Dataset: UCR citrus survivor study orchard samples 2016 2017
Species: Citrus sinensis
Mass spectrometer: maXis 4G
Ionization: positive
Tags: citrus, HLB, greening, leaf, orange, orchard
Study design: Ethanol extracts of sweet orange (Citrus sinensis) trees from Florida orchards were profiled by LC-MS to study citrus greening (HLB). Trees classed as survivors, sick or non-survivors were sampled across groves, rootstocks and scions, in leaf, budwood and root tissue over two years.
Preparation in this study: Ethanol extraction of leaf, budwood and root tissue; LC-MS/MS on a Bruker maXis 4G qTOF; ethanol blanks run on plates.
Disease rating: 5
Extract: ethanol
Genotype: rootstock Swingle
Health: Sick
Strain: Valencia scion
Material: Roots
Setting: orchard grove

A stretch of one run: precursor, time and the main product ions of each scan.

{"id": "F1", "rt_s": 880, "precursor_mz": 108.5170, "msms": [[82.999, 13], [86.005, 7], [87.004, 75], [88.005, 24], [95.008, 10], [95.027, 9], [95.953, 8], [96.009, 78], [97.009, 20], [98.014, 100], [99.868, 7], [105.008, 10], [105.983, 8], [106.018, 10]]}

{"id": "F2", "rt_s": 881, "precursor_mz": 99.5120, "msms": [[74.939, 4], [78.999, 3], [88.005, 20], [89.001, 7], [96.007, 7], [97.009, 100], [98.008, 7]]}

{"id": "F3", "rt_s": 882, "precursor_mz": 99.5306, "msms": [[74.932, 3], [76.934, 5], [79.001, 6], [79.023, 4], [87.004, 22], [88.004, 45], [88.023, 25], [88.997, 3], [96.009, 21], [96.984, 3], [97.008, 100], [97.029, 10], [98.007, 28]]}

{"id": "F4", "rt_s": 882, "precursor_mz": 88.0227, "msms": [[86.004, 78], [86.023, 100]]}

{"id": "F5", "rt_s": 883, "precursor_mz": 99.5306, "msms": [[74.938, 7], [76.932, 5], [78.999, 8], [87.003, 30], [87.067, 3], [88.005, 17], [88.022, 9], [89.001, 5], [90.953, 5], [92.950, 7], [96.009, 46], [97.009, 100], [98.007, 7]]}

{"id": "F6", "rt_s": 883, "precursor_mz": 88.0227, "msms": [[77.999, 88], [85.007, 25], [86.007, 100]]}

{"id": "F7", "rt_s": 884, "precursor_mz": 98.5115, "msms": [[86.006, 2], [86.110, 3], [87.003, 81], [88.005, 4], [88.014, 4], [89.947, 3], [90.944, 4], [95.010, 4], [96.009, 100], [96.884, 2], [96.986, 3], [97.008, 9]]}

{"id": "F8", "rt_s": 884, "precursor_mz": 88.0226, "msms": [[77.997, 71], [82.068, 79], [84.932, 100], [85.004, 85], [86.025, 56]]}

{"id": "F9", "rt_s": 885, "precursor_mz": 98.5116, "msms": [[78.001, 5], [86.008, 5], [86.919, 3], [86.966, 2], [87.004, 100], [90.947, 4], [95.011, 3], [95.029, 2], [96.009, 100], [97.010, 3]]}

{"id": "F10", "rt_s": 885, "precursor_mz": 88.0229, "msms": [[77.000, 14], [78.000, 15], [86.007, 100]]}

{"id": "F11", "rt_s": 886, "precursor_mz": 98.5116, "msms": [[78.000, 3], [86.005, 4], [87.004, 92], [88.002, 4], [88.023, 2], [90.946, 3], [95.012, 7], [96.009, 100], [97.009, 6]]}

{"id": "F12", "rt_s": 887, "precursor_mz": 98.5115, "msms": [[77.998, 11], [79.006, 2], [87.004, 93], [88.004, 5], [90.946, 8], [95.011, 7], [96.009, 100], [97.011, 4]]}

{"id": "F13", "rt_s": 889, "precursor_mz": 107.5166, "msms": [[77.002, 20], [86.005, 100], [91.056, 9], [95.011, 77], [95.129, 7], [96.012, 16], [97.009, 12], [97.954, 7], [104.021, 17], [104.035, 11]]}

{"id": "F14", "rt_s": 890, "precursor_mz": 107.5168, "msms": [[86.007, 100], [87.004, 68], [95.011, 77], [96.009, 18], [97.006, 13], [104.016, 17], [105.016, 30]]}

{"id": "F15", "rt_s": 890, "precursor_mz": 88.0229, "msms": [[74.937, 5], [77.998, 47], [86.007, 100]]}

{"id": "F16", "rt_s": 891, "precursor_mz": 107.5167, "msms": [[86.006, 100], [87.004, 17], [90.947, 10], [95.012, 77], [96.008, 24], [97.009, 11], [97.953, 10], [98.014, 18], [99.004, 11], [104.018, 15], [104.038, 13]]}

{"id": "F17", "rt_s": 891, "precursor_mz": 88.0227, "msms": [[77.028, 22], [77.999, 100], [79.019, 25], [86.007, 85]]}

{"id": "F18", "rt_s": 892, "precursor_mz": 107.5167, "msms": [[78.998, 11], [86.006, 100], [87.003, 23], [95.012, 40], [95.029, 11], [97.005, 18], [97.954, 9], [98.015, 18], [99.011, 10], [102.021, 10], [104.017, 13]]}

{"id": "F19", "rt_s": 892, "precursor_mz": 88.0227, "msms": [[77.998, 81], [86.006, 100]]}

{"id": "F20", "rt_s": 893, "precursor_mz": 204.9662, "msms": [[83.059, 7], [114.971, 32], [128.948, 14], [136.966, 7], [139.984, 11], [146.963, 9], [159.022, 12], [160.016, 55], [169.023, 10], [172.026, 26], [181.032, 11], [185.060, 30], [186.069, 10], [192.037, 100]]}

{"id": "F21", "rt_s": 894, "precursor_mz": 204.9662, "msms": [[84.960, 8], [108.954, 7], [114.970, 17], [118.969, 9], [146.961, 8], [160.015, 17], [170.906, 7], [172.027, 55], [181.033, 9], [181.956, 8], [183.033, 8], [185.037, 8], [185.061, 18], [192.038, 100]]}

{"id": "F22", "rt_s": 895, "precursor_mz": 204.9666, "msms": [[113.964, 7], [114.971, 7], [128.952, 6], [131.974, 11], [138.987, 5], [160.017, 22], [169.020, 10], [172.027, 19], [181.023, 8], [183.034, 7], [183.084, 6], [185.061, 19], [190.034, 6], [192.038, 100]]}

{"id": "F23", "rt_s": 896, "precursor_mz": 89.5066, "msms": [[77.998, 7], [86.006, 3], [87.004, 100]]}

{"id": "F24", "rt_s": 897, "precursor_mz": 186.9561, "msms": [[91.955, 20], [105.935, 17], [114.969, 15], [117.979, 63], [118.942, 38], [128.951, 24], [136.952, 23], [141.957, 23], [145.929, 33], [153.947, 20], [161.945, 21], [163.939, 71], [164.943, 17], [181.950, 100]]}

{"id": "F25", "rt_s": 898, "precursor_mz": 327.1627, "msms": [[155.081, 4], [213.053, 16], [227.032, 4], [241.050, 10], [255.062, 7], [259.096, 11], [263.905, 8], [264.911, 7], [271.097, 24], [272.102, 5], [282.879, 5], [285.118, 5], [302.906, 6], [327.160, 100]]}

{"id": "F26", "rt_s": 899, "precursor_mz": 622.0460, "msms": [[143.984, 11], [186.965, 10], [204.979, 14], [267.946, 19], [285.951, 14], [446.864, 10], [524.710, 11], [525.238, 12], [553.353, 11], [563.072, 12], [568.119, 11], [572.311, 12], [579.728, 14], [622.038, 100]]}

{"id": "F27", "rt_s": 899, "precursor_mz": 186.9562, "msms": [[105.936, 19], [114.970, 44], [117.980, 34], [118.942, 45], [119.950, 46], [123.946, 17], [128.951, 68], [135.946, 37], [145.928, 43], [146.957, 22], [159.969, 63], [163.941, 100], [181.950, 98], [184.970, 17]]}

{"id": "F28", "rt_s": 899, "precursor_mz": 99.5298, "msms": [[77.999, 7], [79.020, 3], [86.006, 8], [87.004, 100], [87.122, 3], [88.004, 9], [88.022, 7], [89.001, 2], [90.945, 6], [96.009, 69], [97.007, 4], [97.971, 2], [98.002, 7]]}

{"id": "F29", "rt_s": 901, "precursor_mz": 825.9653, "msms": [[247.940, 13], [359.032, 13], [447.909, 11], [558.653, 16], [637.666, 12], [664.132, 15], [682.150, 19], [712.963, 12], [730.350, 18], [732.120, 16], [740.582, 13], [743.389, 14], [770.575, 16], [825.963, 100]]}

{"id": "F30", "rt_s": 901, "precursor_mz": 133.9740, "msms": [[74.937, 22], [90.948, 34], [98.006, 13], [100.013, 20], [100.943, 15], [108.009, 9], [110.013, 11], [113.963, 100], [114.965, 6], [117.961, 9], [118.969, 7], [125.006, 6], [128.959, 6], [131.973, 47]]}

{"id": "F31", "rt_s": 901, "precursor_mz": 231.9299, "msms": [[128.062, 7], [155.088, 7], [158.067, 6], [168.925, 11], [175.041, 8], [186.935, 9], [188.041, 9], [204.944, 7], [210.928, 8], [214.054, 7], [219.082, 7], [226.957, 8], [229.082, 8], [230.089, 100]]}
